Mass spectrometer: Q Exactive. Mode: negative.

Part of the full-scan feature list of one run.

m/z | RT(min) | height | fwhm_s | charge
304.983 | 11.22 | 9.8e4 | 15 | -
308.979 | 11.22 | 8.7e4 | 8 | -
244.962 | 11.22 | 6.4e4 | 4 | -
303.036 | 11.22 | 5.3e4 | 7 | -
403.992 | 11.23 | 2.4e5 | 13 | -
567.051 | 11.23 | 1.8e5 | 12 | 1
422.005 | 11.23 | 1.1e5 | 27 | -
307.048 | 11.24 | 6.4e5 | 24 | -
199.171 | 11.24 | 2.1e5 | 16 | -
713.506 | 11.24 | 1.7e5 | 25 | -
408.033 | 11.24 | 1.6e5 | 39 | -
422.977 | 11.24 | 1.5e5 | 19 | -
423.078 | 11.24 | 1.4e5 | 15 | -
98.967 | 11.24 | 1.3e5 | 10 | -
421.797 | 11.24 | 1.1e5 | 20 | -
422.960 | 11.24 | 9.1e4 | 10 | -
422.254 | 11.24 | 8.8e4 | 24 | -
256.237 | 11.24 | 7.1e4 | 10 | -
424.254 | 11.24 | 6.8e4 | 7 | -
319.032 | 11.26 | 3.1e5 | 15 | -
104.035 | 11.26 | 2.3e5 | 13 | -
171.103 | 11.26 | 1.2e5 | 10 | -
227.202 | 11.26 | 1.1e5 | 43 | -
362.052 | 11.26 | 1.0e5 | 12 | -
233.155 | 11.26 | 8.1e4 | 4 | -
438.010 | 11.26 | 6.5e4 | 15 | -
570.073 | 11.26 | 5.9e4 | 4 | -
408.048 | 11.26 | 5.5e4 | 3 | -
238.979 | 11.26 | 5.1e4 | 4 | -
317.032 | 11.26 | 5.0e4 | 3 | -
279.053 | 11.29 | 6.2e5 | 42 | -
176.021 | 11.29 | 3.4e5 | 12 | -
319.044 | 11.29 | 3.2e5 | 13 | -
135.014 | 11.29 | 2.4e5 | 16 | -
207.095 | 11.29 | 2.2e5 | 6 | -
452.994 | 11.29 | 1.5e5 | 40 | -
536.069 | 11.29 | 6.7e4 | 6 | -
534.993 | 11.29 | 5.7e4 | 9 | -
359.074 | 11.29 | 5.4e4 | 13 | -
422.796 | 11.31 | 2.9e5 | 4 | -
365.044 | 11.31 | 7.7e4 | 15 | -
406.032 | 11.31 | 2.6e5 | 52 | -
130.051 | 11.31 | 1.1e5 | 231 | -
453.070 | 11.31 | 1.1e5 | 4 | -
143.072 | 11.31 | 9.5e4 | 6 | -
501.000 | 11.31 | 9.4e4 | 6 | -
135.011 | 11.31 | 8.8e4 | 6 | -
438.996 | 11.31 | 8.4e4 | 6 | -
230.000 | 11.31 | 7.2e4 | 3 | -
423.087 | 11.31 | 6.8e4 | 9 | -
307.032 | 11.31 | 6.7e4 | 12 | -
119.035 | 11.31 | 6.7e4 | 6 | -
228.984 | 11.31 | 6.0e4 | 9 | -
647.165 | 11.31 | 5.1e4 | 3 | -
423.271 | 11.33 | 5.1e4 | 9 | -
135.046 | 11.34 | 2.1e5 | 9 | -
527.066 | 11.34 | 1.9e5 | 11 | -
161.026 | 11.34 | 1.0e5 | 7 | -
283.265 | 11.34 | 9.5e4 | 15 | -
308.052 | 11.34 | 8.6e4 | 4 | -
320.035 | 11.34 | 8.2e4 | 4 | -
233.155 | 11.34 | 6.0e4 | 4 | -
389.017 | 11.34 | 4.9e4 | 9 | -
593.042 | 11.36 | 4.7e4 | 6 | -
362.042 | 11.36 | 5.5e5 | 18 | -
171.140 | 11.36 | 1.1e5 | 268 | -
633.106 | 11.36 | 6.2e4 | 15 | -
598.104 | 11.36 | 6.1e4 | 6 | -
449.034 | 11.38 | 8.1e4 | 12 | -
228.997 | 11.39 | 6.5e5 | 46 | -
158.010 | 11.39 | 5.0e5 | 12 | -
114.020 | 11.39 | 3.2e5 | 16 | -
422.793 | 11.39 | 2.9e5 | 8 | -
135.040 | 11.39 | 1.9e5 | 12 | -
742.073 | 11.39 | 8.4e4 | 6 | -
392.028 | 11.39 | 6.5e4 | 15 | -
348.027 | 11.39 | 6.0e4 | 4 | -
328.938 | 11.39 | 4.8e4 | 6 | -
425.081 | 11.41 | 4.8e5 | 11 | 1
88.040 | 11.41 | 4.1e5 | 12 | -
241.012 | 11.41 | 3.3e5 | 12 | -
459.001 | 11.41 | 3.0e5 | 45 | -
177.030 | 11.41 | 9.2e4 | 13 | -
534.996 | 11.41 | 7.3e4 | 27 | -
556.980 | 11.41 | 7.2e4 | 21 | -
422.933 | 11.41 | 6.6e4 | 7 | -
467.046 | 11.41 | 6.1e4 | 13 | -
297.048 | 11.41 | 5.4e4 | 4 | -
391.045 | 11.41 | 5.3e4 | 7 | -
341.074 | 11.44 | 1.7e5 | 15 | -
188.982 | 11.44 | 1.5e5 | 50 | -
310.989 | 11.44 | 1.1e5 | 42 | -
432.092 | 11.44 | 1.1e5 | 8 | -
259.023 | 11.44 | 9.4e4 | 9 | -
154.013 | 11.44 | 9.0e4 | 10 | -
145.051 | 11.44 | 6.1e4 | 7 | -
280.984 | 11.44 | 4.9e4 | 4 | -
309.047 | 11.44 | 4.7e4 | 6 | -
405.041 | 11.46 | 8.7e4 | 9 | -
112.988 | 11.46 | 3.8e5 | 110 | -
